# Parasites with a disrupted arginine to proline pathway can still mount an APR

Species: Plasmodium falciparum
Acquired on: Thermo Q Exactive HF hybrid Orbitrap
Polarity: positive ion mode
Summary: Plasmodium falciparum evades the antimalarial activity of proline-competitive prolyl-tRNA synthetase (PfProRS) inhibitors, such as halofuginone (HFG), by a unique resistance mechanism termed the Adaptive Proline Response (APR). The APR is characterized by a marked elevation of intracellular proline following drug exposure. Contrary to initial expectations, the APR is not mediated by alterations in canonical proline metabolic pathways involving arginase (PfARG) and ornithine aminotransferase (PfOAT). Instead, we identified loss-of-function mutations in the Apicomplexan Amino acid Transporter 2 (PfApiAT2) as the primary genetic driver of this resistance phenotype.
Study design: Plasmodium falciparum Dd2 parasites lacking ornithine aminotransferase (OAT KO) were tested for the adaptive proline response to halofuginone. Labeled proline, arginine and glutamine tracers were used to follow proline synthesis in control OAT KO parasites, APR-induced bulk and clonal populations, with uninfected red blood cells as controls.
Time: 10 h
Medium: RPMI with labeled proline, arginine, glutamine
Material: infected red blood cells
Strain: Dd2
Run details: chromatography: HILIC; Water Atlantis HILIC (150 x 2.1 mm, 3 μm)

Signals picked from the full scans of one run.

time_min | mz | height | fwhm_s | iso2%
7.29 | 100.076 | 2.4e6 | 2 | -
7.29 | 729.589 | 1.3e6 | 5 | -
7.30 | 86.096 | 1.3e6 | 5 | -
7.30 | 280.190 | 6.7e5 | 4 | -
7.30 | 260.123 | 4.8e5 | 1 | -
7.31 | 132.102 | 3.0e6 | 2 | -
7.31 | 184.073 | 6.2e5 | 4 | -
7.31 | 216.085 | 7.9e5 | 2 | -
7.32 | 197.173 | 4.4e5 | 5 | -
7.32 | 74.096 | 1.9e6 | 2 | -
7.32 | 717.589 | 6.7e5 | 4 | 11
7.32 | 279.093 | 7.0e5 | 13 | -
7.33 | 260.123 | 7.9e5 | 2 | -
7.33 | 102.128 | 4.4e5 | 14 | -
7.33 | 78.173 | 7.5e5 | 2 | -
7.34 | 141.000 | 5.2e5 | 2 | -
7.34 | 184.073 | 1.6e6 | 3 | -
7.34 | 187.225 | 8.0e5 | 1 | -
7.35 | 124.087 | 7.3e5 | 6 | -
7.36 | 78.173 | 9.6e5 | 4 | -
7.36 | 636.422 | 8.1e5 | 5 | -
7.36 | 78.174 | 5.8e5 | 4 | -
7.36 | 726.057 | 4.3e5 | 4 | -
7.36 | 78.285 | 4.1e5 | 4 | -
7.37 | 701.557 | 2.8e6 | 3 | -
7.37 | 294.206 | 9.3e5 | 8 | -
7.37 | 723.539 | 6.2e5 | 6 | -
7.38 | 196.169 | 3.2e6 | 4 | -
7.38 | 158.027 | 1.3e6 | 1 | -
7.38 | 236.164 | 8.7e5 | 1 | -
7.38 | 104.107 | 5.9e5 | 1 | -
7.39 | 226.951 | 3.9e6 | 1 | -
7.39 | 689.557 | 1.4e6 | 3 | -
7.39 | 90.976 | 1.3e6 | 1 | -
7.39 | 158.964 | 9.3e5 | 1 | -
7.39 | 793.542 | 8.3e5 | 4 | 13
7.39 | 146.165 | 8.0e5 | 5 | -
7.39 | 158.027 | 1.2e6 | 1 | -
7.39 | 118.065 | 5.2e5 | 3 | -
7.40 | 158.964 | 3.7e6 | 1 | -
7.40 | 100.075 | 2.6e6 | 4 | -
7.40 | 141.000 | 4.9e5 | 3 | -
7.40 | 675.541 | 6.6e5 | 3 | 10
7.40 | 247.143 | 5.4e5 | 3 | -
7.41 | 194.117 | 7.3e5 | 3 | -
7.41 | 711.539 | 5.4e5 | 4 | -
7.43 | 269.125 | 6.0e5 | 3 | -
7.43 | 216.099 | 5.8e5 | 3 | -
7.43 | 697.523 | 1.2e6 | 3 | 13
7.43 | 765.510 | 4.8e5 | 2 | -
7.44 | 158.960 | 4.1e5 | 2 | -
7.45 | 236.071 | 4.1e6 | 8 | -
7.46 | 132.003 | 7.2e5 | 6 | -
7.46 | 237.075 | 4.2e5 | 7 | -
7.47 | 107.727 | 6.2e5 | 7 | -
7.47 | 107.728 | 4.7e5 | 7 | -
7.47 | 668.869 | 2.3e6 | 5 | -
7.47 | 771.350 | 1.2e6 | 5 | -
7.47 | 703.363 | 8.6e5 | 5 | -
7.47 | 90.730 | 5.9e5 | 7 | -
7.47 | 70.540 | 5.8e5 | 7 | -
7.47 | 78.094 | 5.7e5 | 6 | -
7.47 | 216.922 | 5.6e5 | 7 | -
7.47 | 85.648 | 4.5e5 | 5 | -
7.48 | 737.357 | 9.8e5 | 6 | -
7.48 | 185.115 | 5.8e5 | 12 | -
7.48 | 669.370 | 5.3e5 | 4 | -
7.48 | 160.968 | 7.1e5 | 9 | -
7.49 | 304.058 | 4.2e5 | 6 | -
7.50 | 636.879 | 9.1e5 | 6 | -
7.50 | 296.942 | 4.9e5 | 7 | -
7.50 | 226.929 | 4.1e5 | 1 | -
7.50 | 430.899 | 5.4e5 | 2 | -
7.50 | 772.853 | 5.1e5 | 6 | -
7.52 | 226.958 | 2.6e6 | 2 | -
7.52 | 158.968 | 6.4e5 | 2 | -
7.52 | 430.930 | 4.6e5 | 3 | -
7.52 | 226.960 | 9.9e5 | 3 | -
7.53 | 226.962 | 5.0e5 | 3 | -
7.54 | 186.221 | 3.8e6 | 3 | -
7.54 | 100.075 | 1.7e6 | 3 | -
7.54 | 236.164 | 1.4e6 | 4 | -
7.56 | 266.175 | 8.3e5 | 3 | -
7.56 | 146.165 | 4.1e5 | 8 | -
7.56 | 74.096 | 1.4e6 | 1 | -
7.56 | 102.128 | 6.6e5 | 7 | -
7.57 | 196.169 | 2.3e6 | 2 | -
7.58 | 74.096 | 1.6e6 | 1 | -
7.58 | 280.190 | 1.0e6 | 5 | -
7.58 | 216.922 | 5.0e5 | 7 | -
7.58 | 118.065 | 5.2e5 | 5 | -
7.59 | 126.136 | 2.2e6 | 1 | -
7.60 | 170.100 | 3.3e6 | 1 | -
7.60 | 118.123 | 1.6e6 | 2 | -
7.60 | 164.930 | 7.1e5 | 2 | -
7.60 | 74.096 | 1.8e6 | 2 | -
7.61 | 187.225 | 8.6e5 | 3 | -
7.61 | 124.087 | 6.5e5 | 9 | -
7.61 | 162.050 | 4.0e5 | 4 | -
7.61 | 118.086 | 5.9e5 | 6 | -
7.61 | 118.123 | 1.7e6 | 3 | -
7.62 | 306.074 | 2.3e6 | 5 | -
7.62 | 186.912 | 8.3e5 | 1 | -
7.62 | 100.075 | 2.6e6 | 3 | -
7.62 | 374.062 | 4.0e5 | 3 | -
7.63 | 80.131 | 3.2e6 | 4 | -
7.63 | 74.096 | 1.9e6 | 2 | -
7.63 | 158.027 | 1.4e6 | 3 | -
7.63 | 238.087 | 5.3e5 | 3 | -
7.63 | 594.835 | 1.0e6 | 4 | -
7.64 | 186.912 | 1.7e6 | 1 | -
7.64 | 176.128 | 5.2e5 | 3 | -
7.64 | 662.823 | 5.4e5 | 4 | -
7.65 | 124.938 | 1.1e6 | 2 | -
7.65 | 730.810 | 4.5e5 | 3 | -
7.65 | 186.912 | 1.8e6 | 5 | -
7.65 | 390.873 | 1.7e6 | 8 | 2
7.65 | 458.861 | 1.3e6 | 6 | -
7.65 | 526.848 | 1.2e6 | 5 | -
7.65 | 572.853 | 4.8e5 | 5 | -
7.65 | 436.879 | 2.4e6 | 6 | -
7.65 | 504.866 | 1.3e6 | 6 | -
7.66 | 368.891 | 1.9e6 | 9 | 3
7.66 | 374.857 | 3.1e6 | 7 | -
7.66 | 442.845 | 2.1e6 | 7 | -
7.66 | 510.832 | 1.1e6 | 7 | -
7.66 | 278.922 | 8.8e5 | 9 | -
7.66 | 578.819 | 7.4e5 | 6 | -
7.66 | 646.806 | 5.4e5 | 5 | -
7.67 | 158.027 | 1.9e6 | 4 | -
7.67 | 216.085 | 9.1e5 | 10 | -
7.67 | 516.798 | 5.5e5 | 6 | -
7.67 | 141.000 | 5.4e5 | 10 | -
7.67 | 442.259 | 4.1e5 | 5 | -
7.67 | 448.811 | 4.1e5 | 5 | -
7.67 | 124.938 | 1.5e6 | 4 | -
7.67 | 244.130 | 8.0e5 | 3 | -
7.67 | 118.065 | 6.1e5 | 6 | -
7.68 | 306.870 | 2.2e6 | 7 | -
7.68 | 426.829 | 1.1e6 | 5 | -
7.68 | 266.174 | 1.0e6 | 3 | -
7.68 | 352.875 | 2.6e6 | 7 | -
7.68 | 404.847 | 1.6e6 | 5 | -
7.69 | 330.893 | 4.7e5 | 7 | -
7.70 | 118.123 | 8.3e5 | 3 | -
7.70 | 494.816 | 6.6e5 | 5 | -
7.70 | 244.896 | 6.4e5 | 6 | -
7.70 | 502.824 | 4.9e5 | 4 | -
7.70 | 524.806 | 4.3e5 | 4 | -
7.70 | 240.924 | 4.0e5 | 7 | -
7.70 | 382.865 | 2.3e6 | 5 | -
7.70 | 194.115 | 9.2e5 | 6 | -
7.70 | 584.785 | 4.9e5 | 5 | -
7.70 | 185.115 | 4.1e5 | 6 | -
7.71 | 108.084 | 5.0e5 | 1 | -
7.71 | 196.169 | 2.9e6 | 6 | -
7.71 | 187.225 | 1.1e6 | 8 | -
7.71 | 216.922 | 8.5e5 | 1 | -
7.71 | 124.087 | 7.5e5 | 3 | -
7.71 | 130.159 | 5.6e5 | 21 | -
7.71 | 222.888 | 4.2e5 | 1 | -
7.72 | 198.185 | 4.0e6 | 11 | -
7.72 | 104.070 | 7.0e5 | 1 | -
7.72 | 106.086 | 4.1e5 | 5 | -
7.72 | 108.084 | 3.1e6 | 1 | -
7.72 | 141.000 | 6.7e5 | 2 | -
7.73 | 216.085 | 1.2e6 | 21 | -
7.73 | 87.044 | 8.7e5 | 2 | -
7.73 | 86.060 | 5.4e5 | 1 | -
7.73 | 238.143 | 7.6e5 | 4 | -
7.74 | 254.899 | 3.7e6 | 3 | -
7.74 | 152.048 | 1.8e6 | 2 | -
7.74 | 104.107 | 4.6e5 | 2 | -
7.74 | 288.022 | 1.5e6 | 2 | -
7.74 | 612.323 | 4.7e5 | 3 | -
7.75 | 104.070 | 3.5e6 | 3 | 3
7.75 | 74.096 | 2.6e6 | 5 | -
7.75 | 91.057 | 2.1e6 | 3 | -
7.75 | 90.073 | 1.9e6 | 2 | -
7.75 | 87.044 | 1.2e6 | 3 | -
7.75 | 148.034 | 1.1e6 | 2 | -
7.75 | 86.060 | 9.0e5 | 3 | -
7.75 | 141.000 | 5.4e5 | 2 | -
7.75 | 152.048 | 1.7e6 | 1 | -
7.75 | 284.009 | 8.7e5 | 2 | -
7.75 | 544.337 | 7.4e5 | 3 | -
7.75 | 522.355 | 5.5e5 | 3 | -
7.76 | 90.073 | 1.7e6 | 3 | -
7.76 | 252.159 | 7.4e5 | 3 | -
7.76 | 104.107 | 6.8e5 | 2 | -
7.77 | 74.096 | 2.4e6 | 3 | -
7.77 | 153.077 | 6.1e5 | 1 | -
7.77 | 197.041 | 3.9e5 | 1 | -
7.77 | 180.904 | 3.3e6 | 1 | -
7.77 | 106.950 | 1.0e6 | 1 | -
7.78 | 196.169 | 3.0e6 | 3 | -
7.78 | 158.922 | 1.7e6 | 1 | -
7.78 | 248.891 | 1.6e6 | 1 | -
7.78 | 122.925 | 1.5e6 | 1 | -
7.78 | 126.137 | 6.0e5 | 7 | -
7.78 | 153.077 | 3.8e6 | 1 | -
7.78 | 338.860 | 8.3e5 | 3 | -
7.78 | 124.087 | 6.5e5 | 1 | -
7.78 | 384.865 | 5.2e5 | 2 | -
7.78 | 514.875 | 4.0e5 | 2 | -
7.78 | 390.831 | 4.0e5 | 2 | -
7.79 | 446.887 | 9.7e5 | 3 | 6
7.79 | 300.862 | 7.3e5 | 3 | -
7.79 | 452.853 | 4.2e5 | 2 | -
7.79 | 174.938 | 1.5e6 | 2 | 8
7.79 | 316.878 | 1.3e6 | 3 | 7
7.79 | 378.899 | 1.3e6 | 4 | 9
7.79 | 310.912 | 1.1e6 | 8 | -
7.79 | 219.023 | 8.9e5 | 3 | -
7.79 | 270.873 | 7.5e5 | 3 | -
7.79 | 278.880 | 7.2e5 | 4 | -
7.79 | 287.010 | 5.1e5 | 3 | -
7.79 | 182.902 | 4.3e5 | 8 | -
7.80 | 248.891 | 2.4e6 | 3 | -
7.80 | 197.041 | 1.9e6 | 2 | -
7.80 | 124.923 | 1.4e6 | 1 | -
7.80 | 206.886 | 6.6e5 | 1 | -
7.80 | 192.024 | 5.6e5 | 3 | -
7.80 | 158.922 | 3.2e6 | 2 | -
7.80 | 190.912 | 2.7e6 | 1 | -
7.80 | 148.060 | 1.9e6 | 2 | -
7.80 | 212.852 | 1.3e6 | 1 | -
7.80 | 88.058 | 4.9e5 | 4 | -
7.81 | 135.067 | 1.3e6 | 3 | -
7.81 | 207.998 | 4.6e5 | 2 | -
7.81 | 192.910 | 4.4e5 | 2 | -
7.81 | 302.984 | 6.5e5 | 3 | -
7.81 | 141.000 | 5.5e5 | 8 | -
7.81 | 332.852 | 1.1e6 | 7 | -
7.81 | 234.997 | 1.1e6 | 3 | -
7.81 | 252.045 | 8.3e5 | 7 | -
7.82 | 190.912 | 3.8e6 | 1 | -
7.82 | 158.922 | 3.4e6 | 3 | -
7.82 | 106.950 | 2.2e6 | 4 | -
7.82 | 213.015 | 1.9e6 | 3 | -
7.82 | 264.865 | 1.9e6 | 6 | -
7.82 | 148.060 | 1.9e6 | 2 | -
7.82 | 174.938 | 1.6e6 | 5 | -
7.82 | 410.847 | 1.5e6 | 5 | 21
7.82 | 326.886 | 1.4e6 | 6 | 14
7.82 | 394.873 | 1.3e6 | 7 | -
7.82 | 342.860 | 1.3e6 | 5 | 3
7.82 | 478.835 | 9.6e5 | 5 | -
7.82 | 250.970 | 9.3e5 | 3 | -
7.82 | 462.861 | 8.5e5 | 7 | 16
7.82 | 228.989 | 7.9e5 | 3 | -
7.82 | 318.957 | 7.5e5 | 3 | -
7.82 | 400.839 | 4.6e5 | 7 | -
7.82 | 334.931 | 4.1e5 | 3 | -
7.82 | 286.846 | 3.9e5 | 6 | -
7.82 | 280.839 | 8.2e5 | 5 | -
7.82 | 494.809 | 7.9e5 | 4 | 30
7.82 | 198.876 | 7.7e5 | 3 | -
7.82 | 354.834 | 5.1e5 | 7 | -
7.82 | 416.813 | 5.0e5 | 5 | -
7.82 | 292.845 | 4.1e5 | 4 | -
7.82 | 364.800 | 4.1e5 | 4 | -
7.82 | 546.823 | 3.9e5 | 5 | 23
7.83 | 174.896 | 2.5e6 | 5 | -
7.83 | 176.894 | 3.9e5 | 5 | -
7.83 | 190.912 | 3.8e6 | 2 | 14
7.83 | 212.852 | 2.8e6 | 4 | -
7.83 | 206.886 | 2.3e6 | 3 | -
7.83 | 358.834 | 6.2e5 | 3 | -
7.83 | 214.850 | 6.0e5 | 4 | -
7.84 | 290.847 | 1.5e6 | 3 | -
7.84 | 348.826 | 9.7e5 | 5 | -
7.84 | 426.821 | 8.4e5 | 4 | -
7.84 | 208.884 | 5.3e5 | 4 | -
7.84 | 510.783 | 4.4e5 | 3 | -
7.86 | 158.027 | 1.3e6 | 3 | -
7.86 | 104.107 | 3.8e6 | 2 | -
7.86 | 90.976 | 3.0e6 | 3 | -
7.87 | 74.096 | 2.3e6 | 6 | -
7.88 | 548.311 | 3.6e6 | 4 | 6
7.88 | 150.112 | 1.9e6 | 2 | -
7.88 | 248.891 | 1.3e6 | 5 | -
7.88 | 532.337 | 1.2e6 | 3 | 4
7.88 | 123.055 | 5.9e5 | 2 | -
7.89 | 196.169 | 3.0e6 | 4 | -
7.89 | 150.112 | 2.0e6 | 2 | -
7.89 | 124.923 | 1.1e6 | 2 | -
7.89 | 188.068 | 1.1e6 | 4 | -
7.90 | 100.075 | 3.1e6 | 15 | -
7.90 | 164.930 | 2.8e6 | 2 | -
7.90 | 158.027 | 1.5e6 | 2 | -
7.90 | 172.094 | 8.7e5 | 3 | -
7.91 | 142.948 | 3.8e6 | 2 | -
7.91 | 90.976 | 3.2e6 | 2 | -
7.91 | 123.055 | 9.9e5 | 2 | -
7.92 | 90.977 | 3.0e6 | 1 | -
7.92 | 255.097 | 2.1e6 | 4 | 2
7.92 | 158.964 | 1.2e6 | 11 | -
7.92 | 153.077 | 7.2e5 | 3 | -
7.93 | 180.904 | 3.0e6 | 1 | -
7.93 | 104.107 | 1.4e6 | 3 | -
7.93 | 141.000 | 6.4e5 | 4 | -
7.93 | 122.925 | 3.0e6 | 2 | -
7.93 | 196.169 | 3.0e6 | 1 | -
7.94 | 100.075 | 3.0e6 | 2 | -
7.95 | 130.159 | 5.9e5 | 3 | -
7.95 | 144.982 | 6.9e5 | 13 | -
7.95 | 197.173 | 4.3e5 | 24 | -
7.96 | 74.096 | 2.4e6 | 2 | -
7.96 | 163.133 | 3.9e5 | 3 | -
7.96 | 124.087 | 8.2e5 | 12 | -
7.96 | 153.077 | 6.2e5 | 3 | -
7.97 | 196.169 | 3.2e6 | 5 | -
7.97 | 102.128 | 4.3e5 | 18 | -
7.97 | 141.000 | 6.5e5 | 3 | -
7.97 | 118.065 | 6.3e5 | 7 | -
7.97 | 163.133 | 3.9e5 | 2 | -
7.98 | 158.027 | 1.6e6 | 3 | -
7.98 | 100.075 | 3.0e6 | 3 | -
7.99 | 74.096 | 2.5e6 | 2 | -
8.00 | 348.069 | 2.4e6 | 7 | -
8.00 | 370.051 | 9.0e5 | 6 | -
8.00 | 106.950 | 4.6e5 | 3 | -
8.00 | 118.065 | 5.8e5 | 1 | -
8.01 | 153.077 | 5.1e5 | 3 | -
8.01 | 210.089 | 4.2e5 | 14 | -
8.02 | 124.087 | 8.3e5 | 1 | -
8.02 | 74.096 | 2.4e6 | 3 | -
8.02 | 130.159 | 5.8e5 | 3 | -
8.02 | 118.065 | 5.8e5 | 1 | -
8.03 | 120.102 | 5.1e5 | 2 | -
8.03 | 153.077 | 4.9e5 | 8 | -
8.04 | 74.096 | 2.3e6 | 1 | -
8.04 | 118.065 | 6.0e5 | 1 | -
8.05 | 90.091 | 4.9e5 | 3 | -
8.05 | 74.096 | 2.3e6 | 2 | -
8.05 | 120.102 | 9.9e5 | 1 | -
8.05 | 148.097 | 5.7e5 | 3 | -
8.06 | 131.118 | 4.3e5 | 1 | -
8.07 | 196.169 | 3.5e6 | 3 | -
8.07 | 301.041 | 7.9e5 | 3 | -
8.08 | 351.056 | 1.9e6 | 7 | -
8.08 | 575.097 | 1.4e6 | 2 | 13
8.08 | 403.028 | 4.8e5 | 7 | -
8.08 | 559.123 | 2.4e6 | 2 | 13
8.08 | 419.044 | 4.4e5 | 7 | -
8.09 | 280.062 | 4.0e5 | 2 | -
8.09 | 132.065 | 1.5e6 | 3 | -
8.10 | 74.096 | 1.5e6 | 2 | -
8.10 | 284.163 | 1.1e6 | 7 | -
8.10 | 367.030 | 7.0e5 | 6 | -
8.10 | 152.037 | 4.3e5 | 4 | -
8.10 | 262.087 | 1.1e6 | 5 | -
8.10 | 262.084 | 9.7e5 | 4 | -
8.10 | 753.257 | 6.4e5 | 3 | -
8.11 | 240.103 | 3.9e6 | 4 | -
8.11 | 537.142 | 3.8e6 | 3 | 12
8.11 | 759.265 | 3.6e6 | 2 | 12
8.11 | 240.105 | 3.4e6 | 4 | -
8.11 | 543.150 | 1.8e6 | 6 | -
8.11 | 781.247 | 1.7e6 | 2 | -
8.11 | 302.114 | 1.1e6 | 4 | -
8.11 | 775.239 | 8.1e5 | 3 | -
8.11 | 278.061 | 6.8e5 | 3 | -
8.11 | 797.221 | 6.7e5 | 3 | -
8.11 | 99.091 | 6.4e5 | 3 | -
8.11 | 278.058 | 4.7e5 | 3 | -
8.11 | 237.090 | 4.5e5 | 3 | -
8.11 | 553.116 | 4.0e5 | 4 | -
8.11 | 100.075 | 3.4e6 | 7 | -
8.11 | 281.055 | 5.6e5 | 3 | -
8.11 | 323.009 | 4.6e5 | 2 | -
8.12 | 158.027 | 2.0e6 | 3 | -
8.12 | 216.085 | 1.1e6 | 8 | -
8.12 | 155.042 | 4.0e5 | 5 | -
8.12 | 196.169 | 3.4e6 | 3 | -
8.12 | 715.301 | 6.0e5 | 4 | -
8.13 | 74.096 | 1.8e6 | 2 | -
8.13 | 141.000 | 7.3e5 | 9 | -
8.13 | 100.075 | 3.2e6 | 1 | -
8.13 | 133.061 | 2.0e6 | 4 | -
8.13 | 131.118 | 1.0e6 | 6 | -
8.13 | 134.045 | 5.5e5 | 11 | -
8.15 | 196.169 | 3.5e6 | 2 | -
8.15 | 100.075 | 3.4e6 | 3 | -
8.15 | 261.081 | 5.2e5 | 2 | -
8.16 | 575.097 | 9.1e5 | 3 | 17
8.16 | 192.123 | 4.2e5 | 4 | -
8.17 | 118.065 | 7.4e5 | 8 | -
8.17 | 301.041 | 7.4e5 | 3 | -
8.18 | 74.096 | 2.1e6 | 3 | -
8.18 | 164.930 | 8.0e5 | 3 | -
8.18 | 199.188 | 7.1e5 | 9 | -
8.18 | 144.982 | 6.5e5 | 3 | -
8.18 | 130.159 | 6.3e5 | 5 | -
8.19 | 226.951 | 6.9e5 | 14 | -
8.19 | 124.087 | 2.7e6 | 2 | -
8.21 | 152.093 | 7.2e5 | 1 | -
8.21 | 100.075 | 3.2e6 | 1 | -
8.21 | 74.096 | 2.2e6 | 2 | -
